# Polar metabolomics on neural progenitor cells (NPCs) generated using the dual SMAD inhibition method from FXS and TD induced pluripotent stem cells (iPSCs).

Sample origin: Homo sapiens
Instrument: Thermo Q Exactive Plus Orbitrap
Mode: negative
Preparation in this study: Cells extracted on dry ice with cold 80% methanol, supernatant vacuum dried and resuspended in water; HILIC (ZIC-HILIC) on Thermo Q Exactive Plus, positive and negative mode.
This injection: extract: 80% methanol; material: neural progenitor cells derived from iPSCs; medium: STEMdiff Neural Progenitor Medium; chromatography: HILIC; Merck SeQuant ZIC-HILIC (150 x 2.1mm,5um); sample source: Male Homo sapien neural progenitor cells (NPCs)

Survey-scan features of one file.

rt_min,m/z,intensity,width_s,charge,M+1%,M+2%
4.40,176.046,6.3e5,14,-,-,-
4.40,179.057,6.2e5,18,-,-,-
4.40,142.040,6.2e5,11,-,-,-
4.40,188.093,6.1e5,14,-,-,-
4.40,203.057,6.1e5,13,-,-,-
4.40,237.089,6.0e5,13,-,-,-
4.40,143.035,5.4e5,11,-,-,-
4.40,241.084,5.0e5,13,-,-,-
4.40,117.045,4.9e5,20,-,-,-
4.40,153.030,4.9e5,14,-,-,-
4.40,212.057,4.4e5,11,-,-,-
4.40,165.041,4.3e5,11,-,-,-
4.40,115.029,4.2e5,14,-,-,-
4.40,118.003,4.2e5,13,-,-,-
4.40,132.039,3.7e5,20,-,-,-
4.40,119.035,3.6e5,26,-,-,-
4.40,197.083,3.5e5,13,-,-,-
4.40,219.088,3.5e5,17,-,-,-
4.40,84.019,3.4e5,57,-,-,-
4.40,99.055,3.4e5,20,-,-,-
4.40,125.071,3.3e5,16,-,-,-
4.40,253.084,3.3e5,11,-,-,-
4.40,217.084,3.3e5,11,-,-,-
4.40,251.105,3.1e5,13,-,-,-
4.40,213.078,3.1e5,18,-,-,-
4.40,119.043,3.0e5,20,-,-,-
4.40,92.013,3.0e5,21,-,-,-
4.40,147.055,2.9e5,21,-,-,-
4.40,187.098,2.8e5,43,-,-,-
4.40,121.003,2.8e5,18,-,-,-
4.40,214.109,2.7e5,17,-,-,-
4.40,178.072,2.6e5,18,-,-,-
4.40,180.041,2.6e5,24,-,-,-
4.40,206.068,2.6e5,11,-,-,-
4.40,131.060,2.4e5,24,-,-,-
4.40,175.025,2.4e5,13,-,-,-
4.40,119.048,2.3e5,11,-,-,-
4.40,294.111,2.2e5,12,-,-,-
4.40,208.062,2.2e5,6,-,-,-
4.40,215.105,2.2e5,11,-,-,-
4.40,266.116,2.1e5,20,1,9,-
4.40,201.041,2.1e5,13,-,-,-
4.40,148.014,2.0e5,11,-,-,-
4.40,195.067,2.0e5,13,-,-,-
4.40,199.081,2.0e5,14,-,-,-
4.40,216.052,2.0e5,20,-,-,-
4.40,240.100,2.0e5,13,-,-,-
4.40,175.098,1.9e5,6,-,-,-
4.40,219.052,1.8e5,10,-,-,-
4.40,160.087,1.8e5,20,-,-,-
4.40,122.024,1.8e5,11,-,-,-
4.40,278.116,1.7e5,17,-,-,-
4.40,296.127,1.7e5,18,-,-,-
4.40,254.080,1.7e5,20,-,-,-
4.40,163.025,1.7e5,6,-,-,-
4.40,257.079,1.6e5,17,-,-,-
4.40,270.111,1.6e5,17,-,-,-
4.40,256.095,1.6e5,14,-,-,-
4.40,103.029,1.6e5,11,-,-,-
4.40,280.095,1.5e5,17,-,-,-
4.40,228.052,1.5e5,6,-,-,-
4.40,141.020,1.5e5,6,-,-,-
4.40,256.120,1.4e5,6,-,-,-
4.40,236.094,1.4e5,14,-,-,-
4.40,263.105,1.3e5,14,-,-,-
4.40,269.080,1.3e5,16,-,-,-
4.40,310.106,1.3e5,6,-,-,-
4.40,223.083,1.3e5,6,-,-,-
4.40,101.034,1.3e5,6,-,-,-
4.40,249.055,4.5e5,21,-,-,-
4.42,104.024,6.8e5,13,-,-,-
4.42,76.003,5.8e5,11,-,-,-
4.42,445.200,5.8e5,13,1,22,-
4.42,146.081,4.5e5,21,-,-,-
4.42,76.987,4.0e5,14,-,-,-
4.42,100.003,3.8e5,20,-,-,-
4.42,461.194,3.3e5,14,1,21,-
4.42,79.029,3.2e5,14,-,-,-
4.42,182.056,2.6e5,20,-,-,-
4.42,72.008,1.9e5,71,-,-,-
4.42,156.041,1.7e5,13,-,-,-
4.42,126.066,1.6e5,7,-,-,-
4.44,322.077,8.2e5,21,1,13,-
4.44,134.046,5.4e5,16,-,-,-
4.44,106.036,3.0e5,21,-,-,-
4.44,219.100,2.0e5,24,-,-,-
4.44,549.174,1.7e5,12,-,-,-
4.45,321.081,2.1e5,19,-,-,-
4.47,444.204,1.5e5,15,-,-,-
4.49,220.106,3.4e5,10,-,-,-
4.49,459.197,2.2e5,16,-,-,-
4.49,244.100,1.8e5,16,-,-,-
4.49,243.081,1.6e5,20,-,-,-
4.50,400.055,4.0e5,20,-,-,-
4.52,281.099,3.4e5,23,-,-,-
4.52,240.085,6.6e5,18,-,-,-
4.54,106.036,2.4e5,19,-,-,-
4.56,262.067,2.3e5,16,-,-,-
4.56,106.043,1.8e5,11,-,-,-
4.56,123.038,1.4e5,20,-,-,-
4.57,392.069,1.9e5,20,1,14,-
4.61,82.953,3.8e5,10,-,-,-
4.61,235.075,1.8e5,17,-,-,-
4.61,84.950,1.6e5,9,-,-,-
4.63,88.039,1.1e6,34,-,-,-
4.63,148.006,2.3e5,14,-,-,-
4.66,166.017,1.5e5,14,-,-,-
4.66,132.029,1.3e5,9,-,-,-
4.71,175.025,1.8e5,13,-,-,-
4.71,122.966,1.4e5,21,-,-,-
4.73,181.050,7.9e5,16,-,-,-
4.73,215.068,1.9e5,23,-,-,-
4.73,122.024,1.7e5,56,-,-,-
4.73,204.052,1.5e5,11,-,-,-
4.73,214.092,1.5e5,7,-,-,-
4.73,214.109,1.5e5,17,-,-,-
4.73,174.030,1.5e5,21,-,-,-
4.73,145.059,1.4e5,7,-,-,-
4.73,186.067,1.3e5,19,-,-,-
4.78,94.989,2.2e5,14,-,-,-
4.80,147.044,2.9e5,11,-,-,-
4.80,178.017,2.7e5,17,-,-,-
4.80,129.029,1.9e5,14,-,-,-
4.80,180.066,1.3e5,9,-,-,-
4.80,143.070,1.3e5,26,-,-,-
4.80,125.054,1.3e5,9,-,-,-
4.82,338.037,3.4e5,13,1,11,-
4.82,204.064,2.0e5,16,-,-,-
4.83,351.133,5.5e5,13,1,21,3
4.85,198.954,2.5e5,61,-,-,-
4.85,188.082,1.5e5,13,-,-,-
4.85,215.105,1.5e5,13,-,-,-
4.85,171.030,1.3e5,16,-,-,-
4.87,106.036,2.2e5,26,-,-,-
4.90,100.998,2.6e5,19,-,-,-
4.92,170.996,3.6e5,54,-,-,-
4.92,141.020,1.9e5,19,-,-,-
4.92,85.003,1.8e5,21,-,-,-
4.92,93.027,1.8e5,37,-,-,-
4.92,156.041,1.6e5,11,-,-,-
4.92,166.025,1.4e5,17,-,-,-
4.92,201.041,1.4e5,6,-,-,-
4.92,162.041,1.3e5,6,-,-,-
4.92,189.089,1.3e5,30,-,-,-
4.92,175.098,1.3e5,20,-,-,-
4.92,148.014,1.3e5,11,-,-,-
4.94,185.111,1.5e5,43,-,-,-
4.99,172.957,1.2e6,40,-,-,-
4.99,298.914,1.9e5,45,-,-,-
5.01,154.946,3.2e5,34,-,-,-
5.01,107.049,3.2e5,71,-,-,-
5.01,232.925,1.9e5,33,-,-,-
5.04,89.013,6.0e5,6,-,-,-
5.04,241.084,4.1e5,6,-,-,-
5.04,100.984,4.1e5,66,-,-,-
5.04,224.094,3.6e5,6,-,-,-
5.04,251.105,3.0e5,15,-,-,-
5.04,220.084,2.0e5,5,-,-,-
5.04,83.032,2.0e5,7,-,-,-
5.04,112.003,1.5e5,13,-,-,-
5.06,76.969,1.1e6,7,-,-,-
5.06,162.959,3.4e5,37,-,-,-
5.06,76.987,3.1e5,6,-,-,-
5.06,137.054,2.0e5,6,-,-,-
5.06,127.014,1.8e5,29,-,-,-
5.06,258.079,1.8e5,13,1,13,-
5.06,228.932,1.8e5,26,-,-,-
5.06,164.057,1.6e5,11,-,-,-
5.06,174.086,1.6e5,6,-,-,-
5.06,206.068,1.5e5,9,-,-,-
5.09,116.034,5.4e5,23,-,-,-
5.09,91.039,3.1e5,24,-,-,-
5.09,199.037,2.0e5,16,-,-,-
5.09,101.034,1.5e5,6,-,-,-
5.09,179.093,1.5e5,9,-,-,-
5.09,80.010,1.4e5,26,-,-,-
5.09,348.953,1.5e5,16,1,15,-
5.11,221.012,2.4e5,13,-,-,-
5.11,96.044,1.9e5,31,-,-,-
5.11,171.102,1.6e5,48,-,-,-
5.11,74.992,1.5e5,11,-,-,-
5.13,192.997,4.2e5,16,-,-,-
5.13,88.616,3.3e5,6,-,-,-
5.13,169.097,2.9e5,53,-,-,-
5.13,124.047,1.9e5,195,-,-,-
5.13,207.052,1.5e5,11,-,-,-
5.13,90.970,1.3e5,34,-,-,-
5.16,115.020,5.1e5,16,-,-,-
5.16,71.012,4.7e5,19,-,-,-
5.16,89.433,3.5e5,14,-,-,-
5.16,96.968,2.5e5,58,-,-,-
5.16,289.986,1.6e5,13,-,-,-
5.16,290.983,1.4e5,11,-,-,-
5.16,366.964,2.2e5,16,1,13,-
5.18,117.019,5.5e5,4,-,-,-
5.18,88.616,3.5e5,9,-,-,-
5.18,226.083,3.1e5,17,-,-,-
5.18,84.019,2.8e5,10,-,-,-
5.18,162.022,2.8e5,16,-,-,-
5.18,201.089,2.8e5,14,-,-,-
